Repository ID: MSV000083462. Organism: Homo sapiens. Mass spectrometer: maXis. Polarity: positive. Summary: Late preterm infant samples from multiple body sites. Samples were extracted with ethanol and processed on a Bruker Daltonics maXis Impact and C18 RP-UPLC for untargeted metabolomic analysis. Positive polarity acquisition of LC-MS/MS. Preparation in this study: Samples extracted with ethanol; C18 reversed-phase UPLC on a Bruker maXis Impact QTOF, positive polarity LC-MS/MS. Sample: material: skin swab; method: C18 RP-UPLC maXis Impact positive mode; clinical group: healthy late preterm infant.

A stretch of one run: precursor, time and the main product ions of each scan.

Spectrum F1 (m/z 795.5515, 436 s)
strong (>30%): 795.5502
weak (<5%): 793.5325

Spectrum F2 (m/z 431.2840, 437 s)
strong (>30%): 431.2842 429.3217 428.2743 428.7768
medium (5-30%): 429.2781 133.0859 406.2556 277.1011 406.7652 207.0561 89.0621 233.0712 177.1125 251.0770

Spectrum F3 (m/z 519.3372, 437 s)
strong (>30%): 519.3369
medium (5-30%): 517.3764 516.3265 516.8255
weak (<5%): 133.0860 177.1145 89.0614 144.0779 474.1881 449.1647 451.1696 102.0670 333.1871 85.1044

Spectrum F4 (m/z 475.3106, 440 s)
strong (>30%): 475.3103 473.3480
medium (5-30%): 472.3016 472.8015 133.0871
weak (<5%): 89.0616 177.1134 333.1917 473.8077 277.0995 251.0830

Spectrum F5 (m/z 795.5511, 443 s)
strong (>30%): 795.5510

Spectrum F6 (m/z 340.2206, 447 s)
strong (>30%): 340.2216
medium (5-30%): 251.0826 163.0752 233.0714 277.0976 318.2105 207.0555 105.0342 298.2752 163.0291 161.0657 227.1054 280.2626 183.0797

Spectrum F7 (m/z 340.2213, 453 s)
strong (>30%): 340.2215 251.0819
medium (5-30%): 163.0750 105.0339 277.0971 233.0703 161.0652 207.0552 227.1056 205.0924 163.0279 183.0810 318.2088 181.0381

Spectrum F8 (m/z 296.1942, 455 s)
strong (>30%): 296.1949 251.0804 207.0554
medium (5-30%): 233.0704 277.0976 183.0789 161.0656 163.0282 205.0921 148.0582 181.0388 189.0445 274.1777 145.0169

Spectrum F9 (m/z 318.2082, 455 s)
strong (>30%): 318.2077 150.0635 207.0565 149.0602 233.0694 251.0789
medium (5-30%): 277.0962 105.0358 161.0647 163.0282 181.0395 227.1044 189.0450 296.1970

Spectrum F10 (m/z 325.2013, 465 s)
strong (>30%): 186.2219
medium (5-30%): 325.2060 187.2235 184.2071

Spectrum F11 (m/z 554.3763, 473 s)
strong (>30%): 554.3741
weak (<5%): 551.3617 551.8657 552.3550 389.2464 385.1786

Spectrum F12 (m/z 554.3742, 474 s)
strong (>30%): 554.3754
weak (<5%): 551.3387 551.8718 552.3661 385.1747 133.0845 551.6362

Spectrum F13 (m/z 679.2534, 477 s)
strong (>30%): 365.1377 677.4848 337.1053
medium (5-30%): 366.1399 338.1096
weak (<5%): 367.1422

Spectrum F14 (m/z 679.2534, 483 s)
strong (>30%): 365.1373 677.4841 337.1056
medium (5-30%): 366.1411 338.1101
weak (<5%): 367.1364 677.2299

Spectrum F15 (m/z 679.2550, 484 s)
strong (>30%): 365.1380 337.1069 677.4856
medium (5-30%): 366.1400 338.1090
weak (<5%): 367.1425

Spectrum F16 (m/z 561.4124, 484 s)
strong (>30%): 559.3887
medium (5-30%): 325.2022 117.0914 175.1367 559.2935 99.0817 307.2668 337.1111

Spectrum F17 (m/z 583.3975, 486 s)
strong (>30%): 583.3948
weak (<5%): 580.8906 581.2958 580.3721 337.1056 267.1531 175.1333 558.0155 177.1149

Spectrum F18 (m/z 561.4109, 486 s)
strong (>30%): 559.3864
medium (5-30%): 175.1353 117.0913 99.0827 115.0761
weak (<5%): 325.1952

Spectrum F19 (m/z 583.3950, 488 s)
strong (>30%): 583.3954
weak (<5%): 580.3861 580.8829 117.0926 558.0210 337.1029 175.1351 267.1562 581.3748 149.0587 559.0295 521.2684

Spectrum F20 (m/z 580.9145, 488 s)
strong (>30%): 579.3122 337.1060 577.3664 579.3548 133.0852 578.3896 267.1613 577.8729 577.4382 310.1863 117.0919 175.1295

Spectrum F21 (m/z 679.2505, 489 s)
strong (>30%): 365.1371 337.1055
medium (5-30%): 366.1417 338.1068 677.4762
weak (<5%): 367.1445

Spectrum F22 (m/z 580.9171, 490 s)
strong (>30%): 579.3506 337.1005 267.1522
medium (5-30%): 331.2015 365.1399 149.0566 577.4173

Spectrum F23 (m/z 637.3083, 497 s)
strong (>30%): 581.2448 393.0876 637.3066 582.2479 525.1823
medium (5-30%): 337.0246 526.1847 147.1168 394.0909 469.1189 583.2515
weak (<5%): 239.0466 338.0278 295.1086

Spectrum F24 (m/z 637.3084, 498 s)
strong (>30%): 581.2446 393.0873 637.3079 582.2488 525.1820
medium (5-30%): 337.0246 526.1844 469.1182 583.2514 394.0913 147.1178
weak (<5%): 239.0461 325.2003 337.1083

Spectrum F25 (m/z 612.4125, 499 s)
strong (>30%): 612.4154
medium (5-30%): 609.3854
weak (<5%): 608.8755 337.1025 609.8814 610.4058 561.2476 389.2599

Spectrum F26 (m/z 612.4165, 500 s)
strong (>30%): 612.4160
weak (<5%): 609.4001 609.3503 609.9117 283.2719 389.2521 269.1341 315.0937 317.1742 610.3002 209.0558 265.1180 389.1780 117.0891

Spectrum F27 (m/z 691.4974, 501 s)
strong (>30%): 691.5002
medium (5-30%): 689.3685
weak (<5%): 688.4337 689.4876 581.2406 637.3069 337.1107 365.1345

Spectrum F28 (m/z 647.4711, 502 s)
strong (>30%): 647.4720 337.1049
medium (5-30%): 338.1082
weak (<5%): 644.4058 645.3971

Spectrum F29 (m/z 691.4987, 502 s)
strong (>30%): 691.4973
medium (5-30%): 689.3657 688.4352 689.4190
weak (<5%): 689.4691 581.2442 315.0978 689.3120 337.1092 261.1093

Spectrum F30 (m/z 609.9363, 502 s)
strong (>30%): 608.3738
medium (5-30%): 489.3322 323.0836 607.4032 417.2423 445.3159 401.2874 209.0550 337.0969 606.4544 117.0923 283.2619 606.4100 175.1282

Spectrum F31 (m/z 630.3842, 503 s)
strong (>30%): 630.3875
medium (5-30%): 628.4148 489.3487 627.4214 445.3138 533.3706 323.0882 627.9214 401.2837 177.1145 383.2707
weak (<5%): 471.3360

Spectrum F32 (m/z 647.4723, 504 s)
strong (>30%): 337.1047 647.4716
medium (5-30%): 338.1097 644.3997
weak (<5%): 645.3952

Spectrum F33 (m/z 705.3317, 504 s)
strong (>30%): 365.1364 705.3325
medium (5-30%): 366.1388 702.4800 703.4526 117.0907 169.0236 702.4310 445.3132
weak (<5%): 547.3294

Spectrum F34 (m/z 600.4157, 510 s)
strong (>30%): 597.3534 115.0758 597.8496 365.1358
medium (5-30%): 387.2350 598.3582 389.2520 329.1918 175.1365 503.3058 261.1075 311.1839 315.0967 598.4062

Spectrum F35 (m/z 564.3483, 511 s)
strong (>30%): 564.3475 309.2781
medium (5-30%): 368.3531 561.3723 561.8848 561.4304 310.2831 411.1380 562.3831 323.0900 401.2857 471.3346 311.2985 419.2240

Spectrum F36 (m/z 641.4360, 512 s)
strong (>30%): 641.4355
medium (5-30%): 325.1992 337.1051
weak (<5%): 639.8790 326.2031 639.3858 638.4131 338.1068 117.0943 163.0747 389.2513 637.8922

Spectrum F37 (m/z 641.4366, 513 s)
strong (>30%): 641.4363
weak (<5%): 337.1051 325.1970 639.3937 338.1111 117.0909 639.8914 447.2953 505.3392 638.3628 175.1326 169.0265 233.1712 638.9558

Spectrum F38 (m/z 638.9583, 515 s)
strong (>30%): 325.1979 337.1064 635.4244 637.4208 309.2780 313.1984 175.1310
medium (5-30%): 505.3307 636.4473 447.2983 621.4180 117.0895 636.3748 338.1084

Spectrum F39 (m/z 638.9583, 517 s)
strong (>30%): 337.1051 325.1982 233.1768 505.3356 637.3917 635.4266
medium (5-30%): 636.4351 326.2026 447.3031 563.3716 313.2077 636.3994 323.0886 186.1275

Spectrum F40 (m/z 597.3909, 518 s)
strong (>30%): 597.3898
medium (5-30%): 595.3443 574.8925 595.3959
weak (<5%): 115.0744 574.3828

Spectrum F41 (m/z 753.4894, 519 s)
strong (>30%): 753.4919
medium (5-30%): 445.3168 751.5202 401.2917 751.4791 367.1130 411.1445 323.0876
weak (<5%): 337.1053 751.9494 446.3151 750.4999 383.2790 489.3422

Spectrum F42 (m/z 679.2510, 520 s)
strong (>30%): 365.1364 337.1050
medium (5-30%): 366.1404 338.1096 677.4503

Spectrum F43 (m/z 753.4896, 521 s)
strong (>30%): 753.4898
medium (5-30%): 445.3177 751.5176 401.2903 367.1126
weak (<5%): 323.0863 507.2801 489.3513 446.3098 402.2941 751.9548 383.2744 750.4602 337.1051

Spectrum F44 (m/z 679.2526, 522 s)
strong (>30%): 365.1366 337.1064
medium (5-30%): 366.1396 338.1084 677.4445
weak (<5%): 367.1438 676.4346

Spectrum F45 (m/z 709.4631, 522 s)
strong (>30%): 709.4646 365.1365
medium (5-30%): 707.4866 401.2920 366.1407 323.0877 707.4053
weak (<5%): 367.1183 445.3128 324.0933 357.2678 402.2836 707.9107 175.1372

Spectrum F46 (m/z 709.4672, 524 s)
strong (>30%): 709.4645 365.1361
medium (5-30%): 401.2915 366.1402 707.4915 707.4103 323.0873 445.3157
weak (<5%): 706.4739 337.1057 357.2634 402.2963 367.1236 706.4208

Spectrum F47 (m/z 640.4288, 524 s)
strong (>30%): 640.4280
medium (5-30%): 325.2010 337.1033 637.3869
weak (<5%): 326.2007 637.8984 637.3347 115.0764 638.3853

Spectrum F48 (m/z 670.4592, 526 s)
strong (>30%): 670.4576
weak (<5%): 667.4437 667.5107 668.5116 668.4048 365.1396 117.0894 175.1317 186.1255 389.2515 505.3377 563.3766 233.1781 621.4246

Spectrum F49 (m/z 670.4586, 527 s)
strong (>30%): 670.4589
weak (<5%): 667.4460 667.5148 117.0901 668.5166 325.2024 175.1352 668.4053 233.1705 389.2524 365.1453 326.2036 157.1060 186.1286

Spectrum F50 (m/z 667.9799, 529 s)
strong (>30%): 665.4426 666.4437
medium (5-30%): 357.2654 401.2857 323.0862 117.0926 365.1390 505.3369 664.4685 389.2500
weak (<5%): 279.0606 313.2028 437.2323 175.1308

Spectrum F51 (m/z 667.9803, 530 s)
strong (>30%): 665.4392 666.4432
medium (5-30%): 357.2630 401.2901 313.2359 365.1358 664.4601
weak (<5%): 279.0638 323.0921 437.2299 175.1332 563.3749 447.2970 117.0907

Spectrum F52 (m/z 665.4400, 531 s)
strong (>30%): 665.4384
medium (5-30%): 663.4596 357.2635 447.2990 437.2308 175.1324 279.0627 401.2913 365.1349 662.4225
weak (<5%): 389.2500 358.2638 323.0954 325.2010

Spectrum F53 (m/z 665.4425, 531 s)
strong (>30%): 665.4393
medium (5-30%): 357.2637 663.4678 279.0614 323.0894 401.2904 662.4170 365.1386 313.2357
weak (<5%): 115.0759 419.2210 402.2935 117.0911 136.0618

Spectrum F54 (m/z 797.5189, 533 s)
strong (>30%): 797.5150
medium (5-30%): 795.5516 367.1172 401.2902 323.0892
weak (<5%): 445.3235 339.2534 795.0295 337.1060 795.4759 459.3221 794.4962 380.2451

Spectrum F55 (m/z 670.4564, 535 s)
strong (>30%): 670.4553
medium (5-30%): 667.4365
weak (<5%): 668.4325 365.1336 325.1915 407.2107 115.0745 667.0778 326.2067 447.3029 668.5483

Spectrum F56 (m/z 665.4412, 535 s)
strong (>30%): 665.4381
medium (5-30%): 357.2631 663.4632 401.2914 365.1316 437.2286 313.2357
weak (<5%): 358.2656 197.0056 115.0768 279.0622 661.9015 419.2264 325.1953

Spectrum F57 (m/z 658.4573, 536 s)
strong (>30%): 655.4323 655.9343 656.4379
medium (5-30%): 115.0756 387.2370 656.9267 445.2732 632.4268 561.3680 311.1829 117.0924 563.3788 447.2937 503.3300

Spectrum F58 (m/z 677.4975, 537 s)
strong (>30%): 365.1358 337.1048
medium (5-30%): 366.1386 338.1071 117.0910
weak (<5%): 108.0865 99.0831 87.0438 175.1328 339.1123 115.0764 674.4733 137.1067 157.1242

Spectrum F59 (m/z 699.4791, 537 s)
strong (>30%): 699.4781
weak (<5%): 697.4755 117.0867 337.1053 447.2940 389.2515 505.3371 679.4637 175.1327 233.1755

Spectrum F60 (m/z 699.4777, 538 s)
strong (>30%): 699.4781
weak (<5%): 117.0906 697.4789 186.1233 679.4572 175.1300 389.2463 157.1051 621.4202 337.1078 505.3499 447.2918 563.3836 680.4794

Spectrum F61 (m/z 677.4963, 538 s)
strong (>30%): 365.1380 337.1053
medium (5-30%): 366.1396 117.0908 338.1090 108.0859 175.1316 233.1737 157.1223
weak (<5%): 115.0763 137.1073 87.0451 99.0809 243.0988

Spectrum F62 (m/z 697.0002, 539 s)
strong (>30%): 389.2512 175.1332 117.0924 505.3323 621.4199 448.3034 695.4423 679.4559 563.3784 81.0321 157.1031 694.4664 693.4473 186.1208

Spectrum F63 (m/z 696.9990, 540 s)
strong (>30%): 175.1325 389.2513 679.4686 563.3766 337.1046 447.2931 505.3367 695.4623 117.0914 313.2045 186.1248 564.3850 621.4182
medium (5-30%): 448.3026

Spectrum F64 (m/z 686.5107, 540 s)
strong (>30%): 117.0912 447.2954 389.2520 621.4211 563.3789 175.1320 679.4611 505.3372 313.2003 331.2114 157.1034 233.1746
medium (5-30%): 157.1216 371.2426

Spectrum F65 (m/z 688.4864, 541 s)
strong (>30%): 447.2945 389.2509 117.0909 505.3363 621.4216 175.1327 563.3750 679.4573 115.0752 313.1991 331.2116 233.1748
medium (5-30%): 157.1035 564.3791

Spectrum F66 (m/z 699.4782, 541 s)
strong (>30%): 699.4779
weak (<5%): 389.2523 447.2934 563.3753 175.1331 117.0921 186.1230 337.1073 505.3392 313.1983 621.4191 679.4637 331.2097

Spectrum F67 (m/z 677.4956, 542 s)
strong (>30%): 365.1364 337.1058
medium (5-30%): 366.1391 117.0911 175.1332 108.0859 157.1221 99.0810 338.1076 87.0442 137.1064 233.1757 115.0723
weak (<5%): 291.2151

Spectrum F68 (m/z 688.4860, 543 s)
strong (>30%): 447.2926 389.2497 505.3332 115.0760 117.0915 621.4176 563.3749 175.1342 679.4608 157.1024 313.1976 331.2095 233.1722
medium (5-30%): 390.2565

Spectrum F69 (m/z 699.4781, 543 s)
strong (>30%): 699.4775
medium (5-30%): 384.3261 401.3541 665.6004
weak (<5%): 385.3289 355.3019 666.6021 402.3588 447.2973 117.0909 389.2491 337.1029 563.3825 186.1252

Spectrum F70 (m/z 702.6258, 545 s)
strong (>30%): 699.4767 699.9781
medium (5-30%): 700.4791 384.3268 698.9714 401.3522 700.9801 665.5967 385.3298 365.1367
weak (<5%): 355.2978 402.3570 666.6035

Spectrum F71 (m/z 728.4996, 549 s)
strong (>30%): 728.4985
medium (5-30%): 725.4884 725.8276 726.1647 724.9664
weak (<5%): 726.4943 725.9758 175.1308 117.0902 505.3330 447.2873 679.4565 724.4623 725.6213

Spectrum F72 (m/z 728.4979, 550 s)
strong (>30%): 728.4987
medium (5-30%): 725.8279 725.4867
weak (<5%): 726.1670 389.2525 726.4959 724.9691 447.2900 505.3398 725.9784 563.3849 725.4025 175.1358 186.1213

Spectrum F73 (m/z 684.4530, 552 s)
strong (>30%): 684.4553
medium (5-30%): 381.3858 645.6289 681.4451 680.9417 646.6336 661.4559 382.3881
weak (<5%): 364.3572 366.1406 681.9445 367.1471 661.9500 115.0764

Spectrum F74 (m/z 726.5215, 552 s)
strong (>30%): 724.4707 723.4815 724.9658 505.3351 621.4246 117.0921
medium (5-30%): 186.1227 563.3781 447.2936 389.2545 679.4628 157.1004 723.3928 175.1316

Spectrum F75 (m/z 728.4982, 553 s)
strong (>30%): 728.4984
weak (<5%): 725.8326 725.4941 726.1590 726.5022 117.0894 505.3359 447.2954 389.2513 563.3762 233.1739 679.4598 175.1332 186.1243

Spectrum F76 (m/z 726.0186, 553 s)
strong (>30%): 723.4803 724.4719 389.2536 447.2960 117.0910 505.3329 337.1025 175.1332
medium (5-30%): 679.4559 723.3857 233.1752 157.1031 621.4114 313.2008

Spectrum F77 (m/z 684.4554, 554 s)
strong (>30%): 684.4531
medium (5-30%): 381.3870 366.1450 681.4418 680.9415 337.1063 365.1357 645.6373
weak (<5%): 646.6281 661.4604 367.1430 647.6396 661.9547 338.1049

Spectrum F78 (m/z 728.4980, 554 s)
strong (>30%): 728.4981
weak (<5%): 725.8319 725.4963 726.1628 337.1044 447.2937 505.3391 563.3763 117.0904 726.4980 389.2511 175.1329 679.4578 157.1036

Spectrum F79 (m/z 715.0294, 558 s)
strong (>30%): 713.4760 115.0759
medium (5-30%): 447.2943 387.2356 389.2492 563.3791 445.2787 505.3347 117.0908 679.4609 621.4217 175.1326 503.3188 313.1950

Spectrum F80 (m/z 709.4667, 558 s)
strong (>30%): 365.1365 709.4673 706.4724
medium (5-30%): 706.9689 707.4890 108.0867 175.1317 366.1424 117.0905 707.4062 87.0451 401.2893 157.1219 357.2658

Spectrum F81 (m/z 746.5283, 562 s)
strong (>30%): 447.2934 175.1325 389.2513 117.0907 563.3790 621.4198 505.3371 679.4629 737.5059 233.1743 157.1031 331.2115 313.1980 622.4221

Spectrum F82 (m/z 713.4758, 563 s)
strong (>30%): 713.4750
medium (5-30%): 710.4637
weak (<5%): 117.0891 711.4454 115.0775 690.4794 690.9777 563.3777 447.2936 337.1051 679.4680 505.3385 175.1323 709.4575

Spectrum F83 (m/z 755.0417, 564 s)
strong (>30%): 753.4900 447.2907 505.3340 186.1225
medium (5-30%): 389.2527 563.3746 117.0901 157.1033 175.1337 679.4565 621.4193 233.1766 737.5046 390.2558

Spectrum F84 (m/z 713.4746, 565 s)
strong (>30%): 713.4749
medium (5-30%): 710.4659 711.4340 175.1333 690.9817 447.3040 621.4232 108.0862 389.2504
weak (<5%): 337.1059 467.3077 137.1047 505.3309 99.0792

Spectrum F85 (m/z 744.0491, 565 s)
strong (>30%): 447.2935 621.4174 389.2517 175.1331 117.0910 563.3774 505.3373 679.4611 737.5031 331.2112 157.1033 115.0748 233.1751
medium (5-30%): 313.2004

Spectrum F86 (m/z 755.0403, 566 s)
strong (>30%): 753.4880 389.2521 447.2931 505.3365 175.1337 563.3731 679.4625 186.1233
medium (5-30%): 117.0918 331.2121 233.1768 737.5023 621.4209 313.1982

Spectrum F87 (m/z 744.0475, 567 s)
strong (>30%): 447.2922 389.2523 117.0904 505.3351 563.3788 621.4195 175.1317 115.0754 679.4611 331.2092 737.5046 233.1747 503.3199 445.2745

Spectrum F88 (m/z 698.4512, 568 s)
strong (>30%): 698.4514
medium (5-30%): 675.4473 337.1020
weak (<5%): 401.3500 384.3268 101.0612 87.0455 675.9512 695.4272

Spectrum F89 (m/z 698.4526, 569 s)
strong (>30%): 698.4498
medium (5-30%): 675.4438 337.1064 384.3263
weak (<5%): 401.3506

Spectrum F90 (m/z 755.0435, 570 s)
strong (>30%): 753.4898 505.3391
medium (5-30%): 389.2535 117.0907 447.2933 185.1154 233.1740 563.3766 503.3248 186.1239 621.4069 751.5152 445.2797 157.1218

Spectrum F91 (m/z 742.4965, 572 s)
strong (>30%): 742.4966
weak (<5%): 447.2977 115.0773 175.1312 389.2493 117.0896 387.2375 445.2747 505.3328 679.4708 563.3768 621.4124 503.3209 619.4041
